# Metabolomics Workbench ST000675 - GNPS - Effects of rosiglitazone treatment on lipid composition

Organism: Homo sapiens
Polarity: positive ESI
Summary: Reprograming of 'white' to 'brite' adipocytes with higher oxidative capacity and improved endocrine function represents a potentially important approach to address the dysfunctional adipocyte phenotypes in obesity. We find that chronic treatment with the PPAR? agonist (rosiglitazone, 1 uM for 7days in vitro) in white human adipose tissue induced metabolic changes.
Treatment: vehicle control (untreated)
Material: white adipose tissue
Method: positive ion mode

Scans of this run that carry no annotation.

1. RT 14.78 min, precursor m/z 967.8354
882.7596:999 967.8456:494 909.7870:194 907.7760:143 923.7661:54 851.7235:29 644.5303:26 600.4895:23 881.7650:21

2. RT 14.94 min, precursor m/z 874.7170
575.5025:999 601.5184:841 577.5182:699 603.5342:160 857.7589:122 576.5078:33 263.2365:23

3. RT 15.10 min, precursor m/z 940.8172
940.8171:999 855.7395:343 882.7550:258 880.7426:88 896.7124:20 59.0636:20 923.7490:17 858.7590:14 88.1135:14

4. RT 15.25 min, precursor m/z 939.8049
939.8160:999 881.7571:296 854.7281:163 879.7443:110 59.0628:23 617.5170:12 895.7238:8 895.7529:8 857.7338:6

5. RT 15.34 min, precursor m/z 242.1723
242.1761:999 181.9763:792 139.9678:265 100.0402:239 142.0883:190 121.9559:143 159.1493:138 225.1067:119 180.9791:107 166.9831:103 200.1378:99 116.1461:97 102.0927:96 207.0990:86

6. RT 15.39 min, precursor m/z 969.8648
969.8615:999 884.7651:153 853.7300:60 911.7839:59 88.1130:53 909.8012:38 909.7783:21 59.0616:16

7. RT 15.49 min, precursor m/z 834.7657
561.4880:999 575.5015:953 535.4694:822 563.5043:814 537.4862:657 549.4875:534 577.5233:365 589.5228:280 547.4736:162 747.4805:85 817.7177:50 239.2300:34 591.5340:33 603.5333:27

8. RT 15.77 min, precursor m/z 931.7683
931.7722:999 632.5675:295 604.5364:169 631.5648:165 603.5328:92 914.8211:49 634.5801:47 602.5172:44 630.5529:37 633.5755:24 849.6830:22 601.5202:18 629.5429:15 606.5543:10

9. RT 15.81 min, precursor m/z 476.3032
476.3039:999 459.2828:483 88.1131:75 89.0616:38 133.0851:23

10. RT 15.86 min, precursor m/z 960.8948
960.8867:999 878.7262:101 661.6124:73 102.1283:42 603.5329:37 875.7111:31 943.7988:30 925.7963:23 577.5165:15 687.6346:14 854.7272:13 633.5774:8 631.5700:8 575.5060:8

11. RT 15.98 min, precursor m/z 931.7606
931.7709:999 632.5689:296 604.5396:185 631.5626:167 603.5265:68 634.5835:59 602.5234:40 928.8710:36 603.5516:33 629.5410:28 633.5748:26 630.5474:26 605.5385:24 601.5325:24

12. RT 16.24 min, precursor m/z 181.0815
181.0819:999 98.9755:480 121.1241:315 121.9679:173 139.9634:92 64.9813:42 140.0034:31 139.9266:31 122.9783:29 103.9528:27 61.0685:20
